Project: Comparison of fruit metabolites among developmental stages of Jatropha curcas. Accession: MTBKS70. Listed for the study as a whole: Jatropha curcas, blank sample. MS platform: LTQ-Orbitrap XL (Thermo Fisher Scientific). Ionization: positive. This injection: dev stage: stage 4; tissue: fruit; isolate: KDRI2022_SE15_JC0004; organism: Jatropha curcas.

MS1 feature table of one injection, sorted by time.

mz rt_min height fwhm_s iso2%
233.150 12.07 1.2e5 9 -
318.101 12.07 9.1e4 13 -
181.011 12.07 8.8e4 55 -
136.076 12.07 5.0e4 15 -
535.271 12.07 4.1e4 21 -
548.182 12.07 3.7e4 11 -
269.082 12.10 2.5e5 177 -
250.051 12.10 2.1e5 106 -
165.055 12.10 1.9e5 9 -
300.108 12.10 1.9e5 19 -
227.035 12.10 1.2e5 87 -
462.161 12.10 7.0e4 19 -
254.009 12.10 4.6e4 134 -
175.060 12.10 4.0e4 15 -
534.203 12.13 1.9e5 11 -
517.176 12.13 1.5e5 13 -
304.187 12.13 7.5e4 13 -
329.139 12.13 7.3e4 45 -
539.158 12.13 4.7e4 11 -
325.113 12.13 3.7e4 19 -
315.071 12.13 3.3e4 19 -
365.108 12.16 2.0e5 19 -
669.187 12.16 6.2e4 19 -
161.597 12.16 4.2e4 7 -
729.167 12.16 3.7e4 11 -
704.225 12.19 2.6e5 21 10
262.038 12.19 2.0e5 15 -
130.086 12.19 1.2e5 13 -
221.150 12.19 8.3e4 15 -
198.074 12.19 4.6e4 9 -
236.113 12.19 4.4e4 13 -
327.129 12.19 4.2e4 15 -
246.055 12.19 4.1e4 11 -
206.102 12.22 3.7e5 9 -
350.090 12.22 1.4e5 15 -
223.634 12.22 1.2e5 7 -
687.198 12.22 4.7e4 24 -
563.832 12.22 3.9e4 47 -
288.155 12.22 3.8e4 17 -
235.169 12.22 3.7e4 20 -
872.233 12.22 3.4e4 13 -
241.155 12.25 3.5e5 40 -
207.044 12.25 1.2e5 11 -
230.081 12.25 1.0e5 7 -
235.058 12.25 4.7e4 11 -
253.068 12.25 3.7e4 9 -
512.161 12.28 7.2e4 13 -
205.028 12.28 6.4e4 11 -
159.113 12.28 6.4e4 10 -
251.052 12.28 6.1e4 21 -
333.082 12.28 5.0e4 13 -
265.086 12.28 4.3e4 11 -
811.272 12.28 3.7e4 8 -
307.102 12.31 1.4e5 11 -
342.139 12.31 1.3e5 11 -
592.118 12.31 5.7e4 10 -
413.038 12.31 4.5e4 10 -
247.039 12.31 3.7e4 11 -
558.586 12.31 3.5e4 40 -
228.008 12.35 8.7e4 13 -
306.100 12.35 4.0e4 13 -
273.094 12.38 4.2e4 11 -
390.212 12.41 2.1e5 7 -
388.197 12.41 1.9e5 9 -
277.086 12.41 1.8e5 7 -
275.110 12.41 1.7e5 11 -
122.068 12.41 1.3e5 9 -
323.092 12.41 1.2e5 11 -
298.186 12.41 1.1e5 11 -
291.084 12.41 1.1e5 9 -
251.113 12.41 1.0e5 9 -
296.170 12.41 1.0e5 13 -
649.219 12.41 8.7e4 11 -
166.555 12.41 8.0e4 9 -
369.116 12.41 7.0e4 7 -
269.101 12.41 6.4e4 7 -
666.245 12.41 6.0e4 9 -
275.071 12.41 5.2e4 11 -
174.541 12.41 4.9e4 7 -
217.107 12.41 4.7e4 9 -
136.062 12.41 3.7e4 6 -
158.566 12.41 3.6e4 7 -
199.249 12.41 3.3e4 11 -
102.034 12.44 7.2e4 59 -
289.068 12.44 4.4e4 11 -
139.050 12.47 1.1e5 9 -
237.087 12.47 1.0e5 9 -
287.092 12.47 6.5e4 125 -
178.027 12.47 5.2e4 29 -
235.081 12.50 1.3e5 12 -
130.526 12.50 4.4e4 21 -
553.929 12.50 4.1e4 10 -
149.081 12.54 9.3e4 24 -
131.070 12.54 6.2e4 28 -
335.092 12.54 4.4e4 14 -
476.197 12.57 3.1e5 10 -
233.024 12.57 2.2e5 18 -
191.103 12.57 1.3e5 12 -
481.153 12.57 1.2e5 8 -
328.160 12.57 9.9e4 14 -
438.210 12.57 9.5e4 8 -
441.160 12.57 7.5e4 10 -
497.127 12.57 6.7e4 8 -
483.129 12.57 6.3e4 8 -
197.081 12.57 5.8e4 10 -
529.134 12.57 5.0e4 10 -
249.063 12.57 4.2e4 8 -
279.048 12.57 3.9e4 20 -
121.520 12.57 3.3e4 12 -
254.102 12.60 3.1e5 8 -
206.045 12.60 2.4e5 12 -
394.171 12.60 8.7e4 10 -
294.019 12.60 6.9e4 10 -
507.197 12.60 5.7e4 8 -
261.145 12.60 4.6e4 10 -
103.039 12.60 4.2e4 10 -
186.076 12.64 2.0e5 12 -
203.139 12.64 1.6e5 10 -
204.087 12.64 1.3e5 16 -
180.052 12.64 1.0e5 10 -
162.055 12.64 6.4e4 8 -
334.096 12.64 5.2e4 10 -
446.152 12.67 2.3e5 8 -
171.029 12.67 1.1e5 10 -
298.186 12.70 2.1e5 10 -
291.084 12.70 1.4e5 10 -
277.086 12.70 1.2e5 10 -
323.092 12.70 1.1e5 10 -
198.542 12.70 7.0e4 12 -
217.107 12.70 5.9e4 10 -
284.170 12.70 4.8e4 10 -
215.537 12.70 4.3e4 12 -
315.071 12.70 3.6e4 14 -
403.045 12.73 3.6e5 12 -
682.183 12.73 2.7e5 8 -
355.064 12.73 2.5e5 12 -
371.038 12.73 1.8e5 12 -
357.040 12.73 1.8e5 12 -
275.110 12.73 1.6e5 10 -
189.123 12.73 1.6e5 8 -
206.531 12.73 1.6e5 12 -
449.069 12.73 1.5e5 12 -
585.203 12.73 1.3e5 8 -
214.517 12.73 1.1e5 12 -
152.057 12.73 1.1e5 10 -
527.061 12.73 1.1e5 8 -
166.555 12.73 1.0e5 10 -
976.453 12.73 8.6e4 10 -
687.138 12.73 8.1e4 8 -
219.008 12.73 6.9e4 12 -
352.055 12.73 6.7e4 8 -
325.113 12.73 6.6e4 8 -
519.093 12.73 6.3e4 8 -
447.108 12.73 6.2e4 10 -
431.059 12.73 5.7e4 12 -
439.139 12.73 5.7e4 10 -
376.124 12.73 4.1e4 10 -
378.140 12.73 4.0e4 8 -
495.134 12.73 3.8e4 8 -
349.071 12.73 3.5e4 16 -
232.028 12.73 3.4e4 12 -
180.087 12.77 6.3e4 20 -
659.290 12.77 5.1e4 12 -
227.045 12.77 5.1e4 12 -
258.145 12.80 1.6e5 14 -
276.637 12.80 5.1e4 10 -
348.129 12.80 3.3e4 12 -
286.092 12.84 3.6e5 8 -
200.128 12.84 2.2e5 12 -
267.108 12.84 2.1e5 10 -
289.089 12.84 8.2e4 10 -
337.071 12.84 8.2e4 8 -
305.063 12.84 7.1e4 8 -
541.615 12.84 6.4e4 19 -
291.066 12.87 1.2e5 10 -
105.055 12.87 1.2e5 10 -
416.870 12.87 1.1e5 8 -
298.150 12.87 1.0e5 10 -
431.711 12.87 8.2e4 8 -
263.113 12.87 8.0e4 10 -
173.544 12.87 6.8e4 8 -
312.165 12.87 4.1e4 8 -
261.145 12.90 1.4e5 9 -
277.086 12.93 1.6e5 9 -
166.555 12.93 8.4e4 9 -
323.092 12.93 5.8e4 9 -
174.541 12.93 5.1e4 11 -
259.075 12.96 5.8e4 9 -
378.176 12.96 4.8e4 7 -
480.172 12.96 4.5e4 9 -
188.092 12.99 2.3e5 9 -
371.145 12.99 1.8e5 17 -
232.022 12.99 6.5e4 170 -
239.139 12.99 5.6e4 7 -
203.139 13.02 1.7e5 9 -
209.024 13.02 1.1e5 100 -
221.092 13.02 7.9e4 9 -
268.061 13.02 6.7e4 55 -
579.609 13.02 4.6e4 36 -
297.040 13.02 3.3e4 17 -
